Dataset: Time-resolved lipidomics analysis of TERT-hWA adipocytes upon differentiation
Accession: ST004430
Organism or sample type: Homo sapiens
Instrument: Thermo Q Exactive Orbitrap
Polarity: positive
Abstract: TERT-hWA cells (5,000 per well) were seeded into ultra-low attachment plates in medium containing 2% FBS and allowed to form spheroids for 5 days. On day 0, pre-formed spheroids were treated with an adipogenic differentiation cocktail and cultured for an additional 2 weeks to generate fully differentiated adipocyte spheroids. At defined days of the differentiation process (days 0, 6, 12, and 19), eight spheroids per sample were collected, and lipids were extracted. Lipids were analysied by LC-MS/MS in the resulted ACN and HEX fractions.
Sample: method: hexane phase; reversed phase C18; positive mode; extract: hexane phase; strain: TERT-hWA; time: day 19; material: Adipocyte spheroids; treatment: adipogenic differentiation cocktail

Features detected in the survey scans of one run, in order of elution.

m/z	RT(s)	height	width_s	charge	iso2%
262.9982	89	1.6e4	16	-	-
275.2006	89	1.6e4	21	-	-
360.2747	89	1.6e4	19	-	-
587.3670	89	1.5e4	24	-	-
401.4106	89	1.4e4	19	-	-
386.3268	89	1.2e4	13	-	-
339.2169	92	2.9e5	11	-	-
354.2278	92	1.6e5	13	-	-
337.2011	92	1.4e5	11	-	-
390.2044	92	1.1e5	8	-	-
366.2644	92	5.5e4	16	-	-
338.2326	92	5.2e4	24	-	-
290.1349	92	3.0e4	209	-	-
428.3014	92	2.6e4	27	-	-
327.2166	92	2.3e4	11	-	-
294.1702	92	2.1e4	172	-	-
281.8431	92	1.8e4	21	-	-
402.3582	92	1.6e4	24	-	-
375.0671	92	1.4e4	24	-	-
325.2011	94	8.3e4	13	-	-
289.1776	94	5.9e4	11	-	-
378.3214	94	2.5e4	21	-	-
326.8231	94	2.2e4	64	-	-
352.7842	94	2.0e4	56	-	-
422.7694	94	1.8e4	75	-	-
437.3464	94	1.7e4	43	-	-
372.3110	94	1.6e4	27	-	-
420.2601	94	1.5e4	37	-	-
274.8083	94	1.3e4	32	-	-
340.2849	97	3.6e4	13	-	-
330.1702	97	2.9e4	16	-	-
573.4091	97	2.9e4	13	-	-
328.8202	97	2.3e4	86	-	-
326.2691	97	2.0e4	24	-	-
281.2111	97	2.0e4	32	-	-
513.3227	97	1.8e4	21	-	-
283.8401	97	1.7e4	19	-	-
276.8053	97	1.5e4	21	-	-
335.1256	100	2.1e5	11	1	-
551.3961	100	6.3e4	11	2	-
344.1859	100	3.3e4	11	-	-
292.7907	100	2.4e4	94	-	-
366.8072	100	1.5e4	24	-	-
529.3829	102	8.9e4	13	2	-
448.3192	102	2.7e4	11	-	-
323.0556	102	2.0e4	83	-	-
470.3331	102	1.7e4	11	-	-
485.3567	105	2.1e5	16	2	-
507.3698	105	1.4e5	13	2	-
269.2111	105	8.2e4	13	-	-
384.2383	105	5.3e4	19	-	-
952.6781	105	3.5e4	11	-	-
426.3068	105	2.6e4	11	-	-
334.7640	105	1.3e4	35	-	-
463.3433	108	3.0e5	16	2	-
312.2301	108	2.2e5	14	-	-
492.3173	108	1.1e5	11	-	-
464.2861	108	8.0e4	11	-	-
441.2869	108	7.2e4	11	-	-
908.6523	108	5.7e4	16	1	-
430.3169	108	2.8e4	30	-	-
311.2216	108	2.3e4	16	-	-
790.5529	108	2.2e4	13	-	-
324.2016	108	2.0e4	86	-	-
418.3533	108	1.7e4	24	-	-
287.2003	108	1.3e4	16	-	-
864.6261	110	1.2e5	14	1	-
330.2193	110	1.1e5	14	-	-
702.5003	110	5.9e4	16	1	-
317.1151	110	5.0e4	11	-	-
746.5265	110	4.3e4	14	-	-
354.2642	110	3.7e4	11	-	-
352.2485	110	3.5e4	11	-	-
268.8647	110	2.9e4	161	-	-
356.9477	110	2.3e4	161	-	-
374.7659	110	2.2e4	91	-	-
532.3852	110	1.9e4	16	-	-
379.2520	110	1.9e4	21	-	-
820.5998	113	2.2e5	14	1	14
259.1906	113	2.2e5	11	-	-
444.3091	113	2.1e5	8	1	-
658.4742	113	7.9e4	19	1	-
276.2171	113	3.5e4	16	-	-
305.2525	113	3.0e4	11	-	-
396.3325	113	2.4e4	22	-	-
302.2692	113	2.0e4	16	-	-
484.3856	113	1.8e4	11	-	-
344.7926	113	1.4e4	27	-	-
388.3424	113	1.3e4	19	-	-
273.1849	116	7.5e4	16	-	-
397.3037	116	5.7e4	14	2	-
336.1955	116	5.5e4	13	-	-
318.2429	116	3.4e4	19	-	-
521.3276	116	1.5e4	38	-	-
338.9204	116	1.3e4	24	-	-
386.2904	119	1.6e5	16	1	-
614.4478	119	1.2e5	16	1	-
400.3067	119	3.7e4	27	-	-
488.3586	119	3.6e4	22	-	-
570.4219	121	1.8e5	16	1	-
766.5312	121	5.0e4	13	-	-
277.2162	121	2.3e4	24	-	-
421.3177	121	1.5e4	38	-	-
526.3956	124	2.6e5	16	1	-
444.3319	124	4.1e4	21	-	-
336.8517	124	3.2e4	193	-	-
310.2377	124	3.1e4	13	-	-
309.2831	124	1.6e4	27	-	-
609.3797	124	1.6e4	16	-	-
716.5514	124	1.4e4	11	-	-
482.3693	126	2.7e5	19	1	-
722.5052	126	9.2e4	13	1	-
291.1955	126	5.9e4	8	-	-
672.5261	126	3.0e4	19	-	-
293.1744	126	2.8e4	27	-	-
510.4002	126	2.2e4	13	-	-
390.7989	126	1.7e4	32	-	-
335.2217	126	1.6e4	59	-	-
630.4797	126	1.5e4	11	-	-
438.3429	129	2.9e5	19	1	-
678.4791	129	1.6e5	13	1	13
389.1119	129	1.5e5	24	1	18
466.3745	129	5.2e4	19	-	-
411.0940	129	4.4e4	24	-	-
278.2692	129	2.4e4	54	-	-
586.4539	129	2.1e4	13	-	-
476.3071	129	2.0e4	22	-	-
274.2743	129	1.7e4	54	-	-
274.8081	129	1.4e4	13	-	-
434.1700	132	2.5e5	24	1	17
368.2797	132	1.8e5	11	1	-
340.2484	132	1.2e5	11	-	-
480.3536	132	8.3e4	277	-	-
432.1963	132	7.7e4	11	-	-
374.2902	132	7.3e4	11	-	-
267.1595	132	5.1e4	22	-	-
283.1904	132	4.7e4	13	-	-
406.1385	132	4.6e4	24	-	-
297.0826	132	4.2e4	24	-	-
560.3802	132	2.6e4	13	-	-
542.4266	132	2.5e4	16	-	-
408.3323	132	2.2e4	24	-	-
472.8271	132	2.2e4	121	-	-
338.8489	132	2.1e4	145	-	-
585.4770	132	2.0e4	27	-	-
402.3582	132	1.9e4	35	-	-
322.8113	132	1.9e4	59	-	-
365.8156	132	1.8e4	56	-	-
267.2320	132	1.6e4	27	-	-
587.3668	132	1.5e4	27	-	-
394.3167	135	2.6e5	16	1	-
422.3480	135	1.4e5	16	1	-
516.3540	135	2.9e4	13	-	-
286.8340	135	2.2e4	135	-	-
400.9117	135	1.9e4	78	2	-
378.3216	137	1.6e5	19	1	-
278.8936	137	9.4e4	215	-	-
284.8701	137	8.2e4	218	-	-
350.2903	137	7.0e4	19	-	-
279.1955	137	4.7e4	11	-	-
498.4007	137	2.9e4	22	-	-
378.9297	137	2.4e4	196	-	-
355.2455	137	2.2e4	13	-	-
275.2372	137	1.6e4	41	-	-
434.8526	137	1.5e4	27	-	-
403.2330	140	2.9e5	14	1	-
425.2149	140	1.3e5	16	-	-
316.9390	140	3.1e4	247	-	-
352.8246	140	2.8e4	172	-	-
300.8223	140	2.7e4	145	-	-
420.2597	140	2.6e4	16	-	-
473.3454	140	2.3e4	11	-	-
256.0870	140	2.1e4	41	-	-
368.8098	140	1.9e4	108	-	-
507.3700	140	1.8e4	11	-	-
258.2429	140	1.5e4	54	-	-
530.4056	143	1.4e5	16	1	-
628.4634	143	8.1e4	11	-	-
429.3190	143	7.1e4	16	-	-
334.2953	143	5.2e4	22	-	-
407.3370	143	4.9e4	16	-	-
369.2641	143	3.2e4	11	-	-
463.3431	143	3.1e4	14	-	-
481.3570	143	2.6e4	150	-	-
280.2484	143	2.3e4	105	-	-
629.3700	143	2.2e4	121	-	-
410.3481	143	2.2e4	32	-	-
283.2261	143	1.8e4	73	-	-
453.3417	143	1.6e4	35	-	-
348.8776	143	1.5e4	38	-	-
584.4375	145	1.2e5	14	-	-
323.2216	145	8.2e4	16	-	-
307.1905	145	4.2e4	22	-	-
305.2687	145	2.7e4	14	-	-
294.8783	145	2.5e4	137	-	-
543.3411	145	2.2e4	70	-	-
513.3225	145	2.1e4	30	-	-
378.8388	145	1.9e4	89	-	-
463.3034	148	4.8e4	14	-	-
322.2953	148	3.3e4	118	-	-
